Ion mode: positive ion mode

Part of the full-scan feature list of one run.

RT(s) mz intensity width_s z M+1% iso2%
875 158.962 1.7e1 16 - - -
875 650.647 1.6e1 4 - - -
875 630.574 1.5e1 12 - - -
875 284.906 2.3e1 9 - - -
875 457.301 1.4e1 5 - - -
876 596.591 2.0e1 6 - - -
876 498.484 1.8e1 6 - - -
876 506.457 2.9e1 8 - - -
876 576.541 2.6e1 3 - - -
876 564.527 2.4e1 4 - - -
876 138.974 2.3e1 3 - - -
876 554.548 1.9e1 5 - - -
876 594.594 1.9e1 5 - - -
876 113.963 1.3e1 5 - - -
876 117.961 1.2e1 4 - - -
877 523.498 1.3e1 3 - - -
877 113.959 1.2e1 3 - - -
878 541.177 6.2e1 6 - - -
878 592.568 2.6e1 4 - - -
878 560.496 1.7e1 3 - - -
878 502.433 1.6e1 3 - - -
879 313.906 1.7e1 6 - - -
879 633.606 1.4e1 2 - - -
879 544.476 1.2e1 3 - - -
879 548.513 2.2e1 3 1 48 -
879 558.481 1.7e1 5 - - -
880 506.247 7.1e1 12 - - -
880 482.446 3.1e1 5 - - -
880 144.979 2.3e1 14 - - -
880 466.260 6.4e1 3 - - -
880 480.441 3.4e1 4 - - -
880 578.555 2.7e1 2 - - -
880 504.436 2.2e1 5 - - -
880 536.172 1.7e1 3 - - -
880 314.275 1.5e1 4 - - -
880 183.962 1.4e1 4 - - -
881 637.292 5.5e1 5 - - -
881 524.505 2.6e1 4 - - -
881 646.607 2.0e1 3 - - -
881 128.952 1.2e1 9 - - -
881 117.958 1.2e1 2 - - -
881 507.261 6.7e1 8 1 29 -
881 540.178 3.2e1 6 - - -
881 616.407 2.9e1 5 - - -
881 568.553 2.1e1 7 - - -
881 581.554 2.0e1 4 - - -
882 520.478 2.7e1 4 - - -
882 568.568 2.4e1 5 - - -
882 576.541 2.4e1 4 - - -
882 617.401 2.3e1 8 - - -
882 540.544 2.3e1 9 - - -
882 312.256 2.0e1 10 - - -
882 143.063 1.4e1 9 - - -
882 605.577 1.2e1 3 - - -
882 243.881 5.8e1 11 - - -
882 632.595 3.5e1 6 - - -
882 620.594 3.0e1 10 - - -
882 546.487 2.8e1 9 - - -
882 138.976 2.0e1 4 - - -
882 642.594 1.2e1 4 - - -
883 731.417 4.1e1 9 - - -
883 468.445 3.5e1 4 - - -
883 620.609 2.4e1 7 - - -
883 614.552 1.9e1 5 - - -
883 541.534 1.7e1 4 - - -
883 600.389 1.5e1 3 - - -
883 580.205 1.3e1 8 - - -
883 443.336 1.3e1 4 - - -
883 178.986 1.2e1 3 - - -
883 659.282 2.2e1 3 - - -
883 561.500 1.2e1 2 - - -
884 466.255 6.4e1 5 1 43 -
884 527.224 3.5e1 13 - - -
884 532.468 2.4e1 3 - - -
884 562.525 2.4e1 10 - - -
884 483.257 2.3e1 5 - - -
884 114.012 1.4e1 6 - - -
884 223.985 5.6e1 13 - - -
884 508.465 3.8e1 6 - - -
884 596.596 2.5e1 4 - - -
885 140.996 4.0e1 5 - - -
885 538.529 3.4e1 4 - - -
885 536.497 3.0e1 4 - - -
885 241.881 2.6e1 5 - - -
885 592.562 2.6e1 5 - - -
885 144.982 2.0e1 6 - - -
885 483.473 1.8e1 7 - - -
885 523.494 1.8e1 7 - - -
885 506.241 6.6e1 4 - - -
885 552.534 3.7e1 4 - - -
885 558.480 1.6e1 4 - - -
886 550.514 3.1e1 3 - - -
886 551.515 1.9e1 6 - - -
886 115.959 1.7e1 6 - - -
886 101.010 1.6e1 8 - - -
886 286.899 1.3e1 5 - - -
886 578.562 3.3e1 3 - - -
886 141.955 2.8e1 5 - - -
886 634.624 2.6e1 3 - - -
886 577.542 2.2e1 5 - - -
887 534.491 3.0e1 5 - - -
887 582.577 2.7e1 6 - - -
887 478.429 2.5e1 13 - - -
887 576.530 2.5e1 7 - - -
887 113.962 1.6e1 10 - - -
887 519.467 1.5e1 4 - - -
887 626.585 1.3e1 4 - - -
887 496.466 3.4e1 5 - - -
887 520.474 3.3e1 4 - - -
887 145.952 2.8e1 12 - - -
887 618.590 2.6e1 11 - - -
887 526.525 2.2e1 4 - - -
887 224.993 1.1e1 5 - - -
888 186.973 3.8e1 8 - - -
888 138.971 2.1e1 5 - - -
888 602.556 1.8e1 3 - - -
888 110.013 1.8e1 5 - - -
888 664.645 1.6e1 4 - - -
888 637.309 1.3e1 3 - - -
888 590.551 3.0e1 5 - - -
888 560.503 2.8e1 5 - - -
888 454.428 2.3e1 10 - - -
888 644.588 2.1e1 4 - - -
888 525.509 1.9e1 8 - - -
889 157.083 2.7e1 8 - - -
889 646.615 2.0e1 4 - - -
889 313.895 1.5e1 6 - - -
889 284.899 3.1e1 3 - - -
889 873.496 2.5e1 4 - - -
889 560.512 2.3e1 4 - - -
890 537.182 2.0e1 7 - - -
890 449.242 1.8e1 4 - - -
890 538.185 1.3e1 7 - - -
890 466.250 3.8e1 6 - - -
890 506.467 3.8e1 6 - - -
890 492.442 3.2e1 22 - - -
890 576.541 3.0e1 3 - - -
890 286.904 1.8e1 4 - - -
890 125.966 1.2e1 4 - - -
891 604.567 3.6e1 9 - - -
891 157.079 3.4e1 5 - - -
891 636.628 2.7e1 4 - - -
891 630.588 2.5e1 11 - - -
891 271.088 2.3e1 4 - - -
891 581.557 2.0e1 7 - - -
891 609.594 1.7e1 4 - - -
891 555.564 1.5e1 4 - - -
891 615.559 1.5e1 5 - - -
891 620.602 3.8e1 8 - - -
891 650.643 2.4e1 3 - - -
891 565.525 2.3e1 3 - - -
892 566.554 3.5e1 9 - - -
892 578.556 3.3e1 5 - - -
892 572.503 2.4e1 6 - - -
892 549.514 1.7e1 10 - - -
892 539.174 6.7e1 3 - - -
892 550.528 4.1e1 3 - - -
892 115.961 2.9e1 5 - - -
892 614.548 2.1e1 5 - - -
892 314.274 1.6e1 3 - - -
893 243.882 6.5e1 9 - - -
893 568.559 2.6e1 6 - - -
893 632.585 2.5e1 4 - - -
893 482.466 4.0e1 5 - - -
893 540.536 3.4e1 8 - - -
893 560.502 3.3e1 3 - - -
893 241.884 3.0e1 5 - - -
893 224.990 1.6e1 4 - - -
894 506.244 4.6e1 7 - - -
894 534.491 4.5e1 5 - - -
894 592.568 3.8e1 5 - - -
894 574.525 3.6e1 12 - - -
894 540.178 2.4e1 8 - - -
894 648.622 2.4e1 4 - - -
894 633.602 1.7e1 5 - - -
894 606.577 4.6e1 10 - - -
894 494.465 4.4e1 13 - - -
894 580.562 3.9e1 3 - - -
894 609.615 2.4e1 5 - - -
894 313.896 2.1e1 5 - - -
894 530.460 1.9e1 3 - - -
895 564.533 4.1e1 10 - - -
895 498.486 2.5e1 5 - - -
895 456.443 2.2e1 3 - - -
895 125.971 1.2e1 5 - - -
896 509.477 2.5e1 7 - - -
896 621.603 2.1e1 11 - - -
896 553.531 1.9e1 3 - - -
896 570.473 1.3e1 5 - - -
896 532.481 3.5e1 4 - - -
896 512.509 2.9e1 7 - - -
896 607.591 1.9e1 7 - - -
896 598.623 1.5e1 5 - - -
896 183.964 1.3e1 4 - - -
897 223.986 5.5e1 15 - - -
897 186.972 4.6e1 3 - - -
897 610.624 2.7e1 4 - - -
897 508.471 4.8e1 12 - - -
897 313.269 4.3e1 6 - - -
897 520.465 3.8e1 5 - - -
897 546.489 3.8e1 8 - - -
897 101.967 1.9e1 4 - - -
897 583.584 1.7e1 5 - - -
898 284.907 3.0e1 4 - - -
898 582.589 2.9e1 3 - - -
898 526.526 2.8e1 4 - - -
898 518.454 3.4e1 5 - - -
898 622.616 3.2e1 7 - - -
898 527.220 2.6e1 6 - - -
898 516.443 2.0e1 5 - - -
898 457.323 1.7e1 4 - - -
899 618.581 3.6e1 9 - - -
899 606.585 3.5e1 4 - - -
899 509.475 2.5e1 5 - - -
899 549.505 2.1e1 4 - - -
899 511.507 2.1e1 4 - - -
899 241.880 3.1e1 13 - - -
899 600.546 1.9e1 5 - - -
899 581.568 1.8e1 7 - - -
899 658.598 1.7e1 6 - - -
899 547.494 1.7e1 4 - - -
899 137.964 1.4e1 6 - - -
900 521.480 2.6e1 11 - - -
900 466.429 2.4e1 4 - - -
900 525.508 2.2e1 4 - - -
900 223.983 6.2e1 4 - - -
900 620.597 4.5e1 11 - - -
900 596.591 4.1e1 6 - - -
900 470.468 2.4e1 5 - - -
900 337.164 2.2e1 6 - - -
900 528.539 1.7e1 4 - - -
901 586.521 2.7e1 7 - - -
901 507.469 2.5e1 4 - - -
901 660.618 2.2e1 4 - - -
901 224.988 1.7e1 4 - - -
901 616.560 2.7e1 6 - - -
901 593.557 2.7e1 3 - - -
901 676.638 2.4e1 9 - - -
901 672.614 2.0e1 5 - - -
901 143.062 1.8e1 6 - - -
901 466.254 1.6e1 2 - - -
902 494.459 4.8e1 5 - - -
902 576.524 4.6e1 4 - - -
902 506.465 4.5e1 6 - - -
902 144.980 4.2e1 6 - - -
902 554.545 3.9e1 7 - - -
902 114.009 2.6e1 7 - - -
902 506.244 2.3e1 6 - - -
902 558.499 2.1e1 5 - - -
902 686.652 1.7e1 5 - - -
902 690.652 1.5e1 5 - - -
902 694.694 1.4e1 5 - - -
903 550.522 5.8e1 3 - - -
903 506.457 5.1e1 8 - - -
903 650.655 2.6e1 4 - - -
903 539.519 2.5e1 4 - - -
903 495.469 2.3e1 5 - - -
903 578.546 5.8e1 11 - - -
903 510.488 5.2e1 2 - - -
903 566.553 4.9e1 8 - - -
903 604.560 4.2e1 4 - - -
904 186.975 6.1e1 7 - - -
904 558.489 3.2e1 16 - - -
904 572.492 2.8e1 5 - - -
904 453.771 2.7e1 6 - - -
904 591.559 2.7e1 8 - - -
904 137.961 2.3e1 6 - - -
904 117.956 2.1e1 11 - - -
904 456.436 1.6e1 3 - - -
904 113.518 1.4e1 4 - - -
904 223.981 5.9e1 3 - - -
904 564.537 5.1e1 8 - - -
904 574.519 3.7e1 7 - - -
904 512.500 3.7e1 7 - - -
904 468.450 3.2e1 7 - - -
904 601.550 1.3e1 3 - - -
905 588.542 3.7e1 5 - - -
905 142.989 3.6e1 3 - - -
905 630.566 3.2e1 4 - - -
905 647.615 1.8e1 5 - - -
905 245.874 3.4e1 19 - - -
905 644.588 3.3e1 10 - - -
905 156.986 2.2e1 5 - - -
905 595.585 2.1e1 4 - - -
905 514.499 2.1e1 5 - - -
906 735.448 6.3e1 3 - - -
906 578.556 5.8e1 7 - - -
906 562.523 5.3e1 15 - - -
906 608.598 4.7e1 14 1 62 -
906 606.589 4.3e1 5 - - -
906 602.558 3.4e1 6 - - -
906 567.552 2.9e1 7 - - -
906 518.461 2.9e1 7 - - -
906 600.525 2.1e1 4 - - -
906 536.502 6.7e1 6 1 53 -
906 101.505 4.1e1 13 - - -
906 649.636 2.1e1 7 - - -
907 110.016 4.1e1 35 - - -
907 495.472 3.1e1 6 - - -
907 586.516 2.8e1 4 - - -
907 656.617 1.9e1 5 - - -
907 702.668 1.6e1 5 - - -
907 552.538 5.5e1 15 - - -
907 101.068 4.3e1 21 - - -
907 544.473 3.3e1 7 - - -
907 617.581 1.8e1 11 - - -
907 103.959 1.5e1 4 - - -
907 442.416 1.4e1 4 - - -
908 145.956 5.9e1 8 - - -
908 494.459 5.9e1 19 - - -
908 100.958 2.7e1 9 - - -
908 572.503 2.5e1 5 - - -
908 101.961 2.3e1 12 - - -
908 638.651 2.1e1 3 - - -
908 555.565 2.0e1 4 - - -
908 620.601 5.2e1 4 - - -
908 574.528 5.1e1 3 - - -
908 558.505 3.6e1 4 - - -
908 515.339 3.6e1 4 - - -
908 624.626 3.1e1 8 - - -
908 146.977 3.0e1 7 - - -
908 556.561 2.6e1 6 - - -
908 535.491 2.6e1 4 - - -
908 113.961 2.6e1 7 - - -
908 154.967 1.8e1 4 - - -
908 653.668 1.3e1 3 - - -
909 525.497 3.1e1 12 - - -
909 672.626 3.0e1 8 - - -
909 528.529 2.0e1 4 - - -
909 354.921 1.2e1 6 - - -
909 550.521 6.5e1 4 - - -
909 142.987 4.6e1 10 - - -
909 165.986 4.6e1 7 - - -
909 636.632 3.8e1 4 - - -
909 466.429 2.6e1 6 - - -
909 679.685 1.4e1 4 - - -
909 476.416 1.2e1 4 - - -
910 510.495 6.4e1 3 - - -
910 115.963 5.5e1 34 - - -
910 560.508 5.0e1 13 - - -
910 482.467 4.5e1 6 - - -
910 604.561 4.1e1 5 - - -
910 688.657 2.3e1 4 - - -
910 244.880 2.1e1 7 - - -
910 758.571 2.0e1 7 - - -
910 698.674 1.3e1 5 - - -
910 550.515 7.0e1 8 1 48 -
910 540.539 5.1e1 7 - - -
910 634.615 5.1e1 8 - - -
910 101.007 4.4e1 22 - - -
910 495.461 2.1e1 3 - - -
910 507.462 2.0e1 5 - - -
910 585.539 1.4e1 6 - - -
911 482.459 4.7e1 5 - - -
911 505.249 4.2e1 4 - - -
911 648.626 4.2e1 5 - - -
911 470.466 3.1e1 20 - - -
911 518.452 3.1e1 6 - - -
911 607.595 2.9e1 8 - - -
911 579.550 2.8e1 7 - - -
911 125.969 1.3e1 3 - - -
911 636.617 3.8e1 3 - - -
911 646.613 3.7e1 12 - - -
911 504.449 3.1e1 6 - - -
911 443.319 1.2e1 5 - - -
912 496.475 6.3e1 22 1 35 -
912 157.081 5.5e1 21 - - -
912 630.573 3.5e1 7 - - -
912 313.901 2.0e1 4 - - -
912 680.677 2.0e1 4 - - -
912 167.987 1.8e1 4 - - -
912 338.340 1.5e1 4 - - -
912 508.475 6.7e1 50 - - -
912 582.580 5.5e1 6 - - -
912 662.638 3.8e1 4 - - -
912 369.286 3.5e1 5 - - -
912 650.649 3.4e1 2 - - -
912 484.473 3.3e1 8 - - -
912 483.470 2.7e1 4 - - -
912 113.963 2.7e1 16 - - -
912 584.595 1.9e1 4 - - -
912 102.504 1.6e1 20 - - -
913 523.494 3.3e1 16 - - -
913 595.584 3.3e1 6 - - -
913 117.955 2.5e1 4 - - -
913 700.661 1.7e1 4 - - -
913 247.867 1.2e1 5 - - -
913 507.260 6.7e1 11 - - -
913 538.515 6.1e1 6 - - -
913 145.953 5.4e1 31 - - -
913 632.598 5.1e1 14 - - -
913 592.562 5.0e1 3 - - -
913 549.505 3.2e1 4 - - -
913 561.509 2.6e1 5 - - -
913 652.651 2.3e1 4 - - -
913 690.666 2.2e1 4 - - -
913 670.593 2.2e1 5 - - -
913 696.614 1.8e1 6 - - -
913 124.961 1.6e1 7 - - -
914 510.486 6.8e1 6 - - -
